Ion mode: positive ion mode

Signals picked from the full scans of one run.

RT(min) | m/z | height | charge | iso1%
9.49 | 155.965 | 7.1e0 | - | -
9.49 | 108.908 | 5.2e0 | - | -
9.51 | 100.224 | 6.9e0 | - | -
9.51 | 278.898 | 6.1e0 | - | -
9.51 | 100.908 | 5.1e0 | - | -
9.52 | 181.924 | 2.1e1 | - | -
9.52 | 113.011 | 4.7e0 | - | -
9.54 | 153.960 | 2.3e1 | - | -
9.54 | 111.518 | 1.8e1 | - | -
9.54 | 144.971 | 1.3e1 | - | -
9.54 | 165.982 | 1.0e1 | - | -
9.56 | 153.131 | 1.1e1 | - | -
9.57 | 155.002 | 2.1e1 | - | -
9.57 | 179.992 | 6.1e0 | - | -
9.59 | 267.889 | 1.5e1 | - | -
9.59 | 300.854 | 1.1e1 | - | -
9.59 | 242.889 | 1.1e1 | - | -
9.61 | 316.283 | 1.9e1 | - | -
9.61 | 183.924 | 1.6e1 | - | -
9.61 | 131.969 | 1.2e1 | - | -
9.61 | 160.976 | 1.0e1 | - | -
9.62 | 153.957 | 2.4e1 | - | -
9.62 | 110.975 | 9.8e0 | - | -
9.62 | 100.926 | 8.5e0 | - | -
9.62 | 401.744 | 4.1e0 | - | -
9.64 | 149.934 | 2.1e1 | - | -
9.64 | 111.971 | 1.5e1 | - | -
9.64 | 116.968 | 1.4e1 | - | -
9.66 | 250.865 | 1.5e1 | - | -
9.66 | 186.918 | 1.4e1 | - | -
9.68 | 119.959 | 2.2e1 | - | -
9.68 | 252.858 | 9.1e0 | - | -
9.68 | 239.886 | 7.1e0 | - | -
9.73 | 185.922 | 2.2e1 | - | -
9.73 | 144.969 | 1.5e1 | - | -
9.74 | 250.861 | 1.7e1 | - | -
9.74 | 100.077 | 8.5e0 | - | -
9.74 | 272.877 | 8.1e0 | - | -
9.76 | 128.028 | 1.3e1 | - | -
9.76 | 100.421 | 8.2e0 | - | -
9.76 | 202.425 | 5.1e0 | - | -
9.78 | 266.889 | 7.8e0 | - | -
9.78 | 308.886 | 7.1e0 | - | -
9.79 | 245.877 | 2.5e1 | - | -
9.79 | 147.936 | 2.4e1 | - | -
9.79 | 102.506 | 2.2e1 | - | -
9.79 | 185.986 | 2.1e1 | - | -
9.79 | 158.001 | 1.8e1 | - | -
9.79 | 149.023 | 1.1e1 | - | -
9.79 | 223.989 | 1.0e1 | - | -
9.81 | 106.905 | 8.2e0 | - | -
9.83 | 101.073 | 1.8e1 | - | -
9.83 | 118.959 | 1.4e1 | - | -
9.83 | 131.968 | 6.8e0 | - | -
9.85 | 116.967 | 1.8e1 | - | -
9.85 | 100.305 | 1.2e1 | - | -
9.85 | 153.124 | 8.1e0 | - | -
9.88 | 110.952 | 5.6e0 | - | -
9.90 | 209.187 | 1.0e1 | - | -
9.91 | 119.958 | 2.1e1 | - | -
9.91 | 181.926 | 2.0e1 | - | -
9.91 | 102.011 | 1.2e1 | - | -
9.93 | 101.070 | 1.8e1 | - | -
9.93 | 293.877 | 1.7e1 | - | -
9.93 | 142.958 | 1.7e1 | - | -
9.93 | 183.922 | 1.4e1 | - | -
9.93 | 158.005 | 1.3e1 | - | -
9.93 | 179.072 | 7.1e0 | - | -
9.93 | 100.717 | 4.1e0 | - | -
9.95 | 391.277 | 1.6e1 | - | -
9.95 | 112.515 | 1.0e1 | - | -
9.96 | 155.002 | 1.9e1 | - | -
9.96 | 100.094 | 1.1e1 | - | -
9.98 | 253.858 | 1.3e1 | - | -
9.98 | 102.950 | 6.4e0 | - | -
10.00 | 185.989 | 2.3e1 | - | -
10.00 | 267.893 | 1.7e1 | - | -
10.00 | 236.939 | 9.1e0 | - | -
10.00 | 248.862 | 6.1e0 | - | -
10.02 | 109.968 | 1.3e1 | - | -
10.03 | 301.854 | 9.1e0 | - | -
10.03 | 111.117 | 8.1e0 | - | -
10.03 | 108.906 | 7.1e0 | - | -
10.03 | 109.513 | 5.6e0 | - | -
10.05 | 189.925 | 1.8e1 | - | -
10.05 | 165.985 | 1.1e1 | - | -
10.07 | 130.966 | 2.4e1 | - | -
10.07 | 185.923 | 2.4e1 | - | -
10.07 | 171.151 | 1.0e1 | - | -
10.08 | 103.959 | 1.0e1 | - | -
10.10 | 306.884 | 1.2e1 | - | -
10.10 | 100.242 | 7.1e0 | - | -
10.10 | 302.835 | 6.1e0 | - | -
10.12 | 124.958 | 1.3e1 | - | -
10.12 | 100.117 | 6.7e0 | - | -
10.13 | 149.932 | 2.3e1 | - | -
10.13 | 184.925 | 2.1e1 | - | -
10.13 | 128.028 | 9.1e0 | - | -
10.17 | 128.950 | 2.3e1 | - | -
10.17 | 113.016 | 1.3e1 | - | -
